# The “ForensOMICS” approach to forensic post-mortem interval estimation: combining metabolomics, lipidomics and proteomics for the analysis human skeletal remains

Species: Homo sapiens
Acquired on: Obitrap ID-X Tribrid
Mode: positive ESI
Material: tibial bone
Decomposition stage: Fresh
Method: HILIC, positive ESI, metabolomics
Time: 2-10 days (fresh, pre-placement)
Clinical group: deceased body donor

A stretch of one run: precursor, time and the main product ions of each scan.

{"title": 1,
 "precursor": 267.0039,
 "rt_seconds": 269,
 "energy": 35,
 "data": [[98.9835, 9999], [120.9488, 6035], [126.0859, 5258], [163.1132, 5829], [174.1736, 6352], [176.8545, 5703], [252.0946, 5844]]}

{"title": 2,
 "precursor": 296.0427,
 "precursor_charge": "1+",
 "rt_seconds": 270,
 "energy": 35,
 "data": [[135.9813, 748], [198.0001, 9999], [221.0161, 3437], [267.0037, 1407]]}

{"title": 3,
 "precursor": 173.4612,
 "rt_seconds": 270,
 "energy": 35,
 "data": [[52.8186, 5526], [52.8332, 5662], [59.3358, 5078], [69.6939, 5034], [99.0069, 5156], [108.0954, 4814], [134.0260, 5159], [138.6326, 5558], [157.7961, 6296], [173.4647, 9999]]}

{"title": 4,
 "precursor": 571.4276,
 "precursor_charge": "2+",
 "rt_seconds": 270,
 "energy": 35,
 "data": [[133.0853, 8329], [173.4615, 9999], [266.9093, 2309], [278.2375, 2416], [287.9615, 2362], [324.6148, 2293], [358.1514, 2306], [455.6027, 2303], [521.2100, 2561], [1104.4465, 2727]]}

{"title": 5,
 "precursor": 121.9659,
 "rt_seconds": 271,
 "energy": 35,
 "data": [[54.0752, 5174], [59.8946, 5207], [93.0569, 9170], [94.0647, 9999]]}

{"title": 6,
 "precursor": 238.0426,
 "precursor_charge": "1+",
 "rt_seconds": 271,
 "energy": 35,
 "data": [[64.0649, 1997], [80.9854, 2043], [138.9921, 8119], [198.0003, 9999], [221.0161, 3552], [238.0428, 7382]]}

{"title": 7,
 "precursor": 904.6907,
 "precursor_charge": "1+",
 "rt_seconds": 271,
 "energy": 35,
 "data": [[97.1143, 4921], [133.0852, 8598], [155.1534, 7670], [157.8031, 7582], [192.8494, 8232], [215.9327, 8354], [273.0827, 8871], [300.7977, 8471], [306.9600, 9999], [656.5383, 9193]]}

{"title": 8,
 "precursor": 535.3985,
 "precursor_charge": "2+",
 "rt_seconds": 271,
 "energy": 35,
 "data": [[133.0854, 9999], [147.3489, 5624], [147.3591, 7377], [147.3780, 4516], [153.4959, 4450], [173.4580, 6860], [221.1376, 4055], [580.5811, 4001], [963.6683, 4292], [1004.9131, 4780]]}

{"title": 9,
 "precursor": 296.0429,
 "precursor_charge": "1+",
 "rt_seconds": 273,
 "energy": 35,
 "data": [[63.9538, 1112], [67.0539, 1133], [76.9701, 1078], [198.0002, 9999], [220.0030, 1069], [221.0162, 3008], [231.8734, 997], [236.7321, 1100], [238.8804, 1084], [267.0040, 1393]]}

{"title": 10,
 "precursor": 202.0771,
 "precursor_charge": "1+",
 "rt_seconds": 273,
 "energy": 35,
 "data": [[56.0428, 289], [99.9319, 296], [112.0756, 373], [158.8010, 344], [175.0380, 321], [202.0771, 9999]]}

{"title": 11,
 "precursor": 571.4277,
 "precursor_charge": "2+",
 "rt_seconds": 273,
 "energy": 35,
 "data": [[133.0854, 9999], [173.4546, 2319], [173.4634, 3972], [177.1115, 4926], [199.1248, 2125], [217.0673, 1629], [221.1379, 2087], [723.4994, 1861], [825.1968, 1865], [1059.3881, 1734]]}

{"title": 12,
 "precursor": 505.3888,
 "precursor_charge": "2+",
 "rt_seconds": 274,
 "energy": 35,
 "data": [[133.0853, 9999], [147.3548, 6464], [147.3643, 5224], [147.3748, 4484], [173.4556, 5517], [173.4629, 6528], [197.2672, 4394], [713.1666, 5341], [848.0010, 4633], [895.7266, 4270]]}

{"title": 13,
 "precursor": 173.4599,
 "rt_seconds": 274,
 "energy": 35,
 "data": [[54.6241, 1093], [63.4127, 1300], [67.0120, 1109], [69.0640, 1180], [91.2874, 1157], [95.4243, 1059], [101.3179, 1214], [173.4593, 9999]]}

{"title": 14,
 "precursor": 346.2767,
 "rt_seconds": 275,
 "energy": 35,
 "data": [[72.9404, 2355], [75.0257, 6210], [93.0160, 2495], [93.0362, 9999], [102.8929, 2413], [115.0260, 2434], [117.0726, 4128], [187.0240, 2450], [189.9750, 2430], [304.2291, 8027]]}

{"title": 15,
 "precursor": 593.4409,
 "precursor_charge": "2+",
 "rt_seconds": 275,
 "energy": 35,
 "data": [[133.0851, 9999], [147.3433, 3869], [147.3521, 6171], [147.3615, 6371], [147.3731, 4336], [147.3803, 3725], [173.4587, 7240], [364.3929, 3645], [886.7130, 3718], [1015.8724, 3811]]}

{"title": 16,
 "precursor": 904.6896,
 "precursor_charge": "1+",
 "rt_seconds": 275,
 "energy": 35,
 "data": [[122.9228, 5815], [148.1846, 7367], [171.9427, 6552], [268.2872, 7392], [462.1494, 8036], [703.4169, 9999]]}

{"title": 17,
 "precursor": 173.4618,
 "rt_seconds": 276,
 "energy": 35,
 "data": [[58.9605, 8007], [73.0950, 9999], [120.9808, 8539], [134.9815, 7831]]}

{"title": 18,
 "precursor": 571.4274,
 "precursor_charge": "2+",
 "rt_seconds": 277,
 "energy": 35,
 "data": [[133.0854, 6249], [173.4566, 9999], [173.4661, 3025], [177.1117, 2191], [221.1377, 1398], [243.6525, 1213], [459.8344, 1111], [563.4167, 1947], [684.2419, 1099], [1065.9974, 1350]]}

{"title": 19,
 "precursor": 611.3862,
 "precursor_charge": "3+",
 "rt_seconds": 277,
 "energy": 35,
 "data": [[173.4594, 9999], [221.1380, 1396], [364.3185, 776], [368.1552, 846], [438.4832, 1084], [465.9821, 788], [482.8023, 768], [512.8070, 901], [660.1108, 811], [1535.0598, 882]]}

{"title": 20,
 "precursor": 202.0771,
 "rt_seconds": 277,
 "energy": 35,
 "data": [[78.8746, 312], [102.0909, 371], [165.0095, 314], [202.0771, 9999]]}

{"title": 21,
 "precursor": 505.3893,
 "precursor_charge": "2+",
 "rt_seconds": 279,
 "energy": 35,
 "data": [[133.0854, 2395], [173.4585, 9999], [242.8752, 731], [267.4628, 815], [327.8834, 708], [353.2354, 816], [386.9154, 801], [482.7439, 735], [509.4871, 727], [584.5060, 727]]}

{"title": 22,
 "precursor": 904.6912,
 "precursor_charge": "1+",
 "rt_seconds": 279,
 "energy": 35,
 "data": [[104.9659, 5610], [109.8944, 5976], [133.0854, 7948], [144.8114, 6684], [151.1798, 6987], [199.0800, 8608], [274.9551, 8315], [416.1787, 9872], [827.1513, 9999]]}

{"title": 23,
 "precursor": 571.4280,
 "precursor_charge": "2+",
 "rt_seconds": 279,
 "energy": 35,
 "data": [[133.0853, 9999], [173.4608, 2954], [177.1119, 3545], [243.1638, 1667], [243.8496, 1623], [385.3662, 1919], [428.2617, 1918], [538.6276, 1675], [563.4162, 2152], [679.4047, 1992]]}

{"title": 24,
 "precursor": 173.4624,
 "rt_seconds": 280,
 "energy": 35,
 "data": [[54.9260, 1023], [58.8032, 1288], [66.6605, 945], [67.2514, 1058], [105.4407, 914], [107.7003, 1089], [111.3577, 1062], [152.5940, 982], [165.6553, 999], [173.4585, 9999]]}

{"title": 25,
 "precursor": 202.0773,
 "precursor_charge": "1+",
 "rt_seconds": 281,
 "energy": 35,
 "data": [[102.0910, 313], [114.9564, 351], [190.7739, 381], [202.0772, 9999]]}

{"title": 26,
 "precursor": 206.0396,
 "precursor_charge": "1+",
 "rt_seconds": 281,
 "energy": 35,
 "data": [[58.9931, 3501], [59.9897, 3513], [62.9816, 4011], [88.0213, 6489], [116.0525, 7177], [121.0114, 3589], [162.0131, 9999], [206.0391, 4741]]}

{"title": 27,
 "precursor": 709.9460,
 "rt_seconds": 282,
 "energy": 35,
 "data": [[89.0600, 9999], [91.0776, 1631], [133.0864, 5844], [177.1128, 2234], [223.1916, 1623], [241.2066, 1597], [495.2685, 1964], [552.3318, 1650], [664.4601, 2076], [691.7726, 1653]]}

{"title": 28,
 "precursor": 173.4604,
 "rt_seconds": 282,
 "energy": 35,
 "data": [[84.8909, 8544], [92.9241, 8373], [114.0544, 9999], [142.8336, 9311]]}

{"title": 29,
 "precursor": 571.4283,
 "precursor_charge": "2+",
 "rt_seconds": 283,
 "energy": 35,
 "data": [[133.0852, 7538], [173.4574, 9999], [173.4671, 1958], [177.1114, 3923], [199.1246, 1639], [221.1376, 2189], [428.7633, 1810], [563.4181, 1621], [779.3743, 1434], [993.7404, 1593]]}

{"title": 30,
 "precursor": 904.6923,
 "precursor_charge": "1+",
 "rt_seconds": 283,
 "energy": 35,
 "data": [[133.0854, 8105], [275.7127, 5571], [279.1789, 7016], [358.0239, 5615], [361.0513, 5654], [395.8494, 5732], [437.4432, 5707], [470.8026, 5615], [713.6300, 5820], [888.6668, 9999]]}
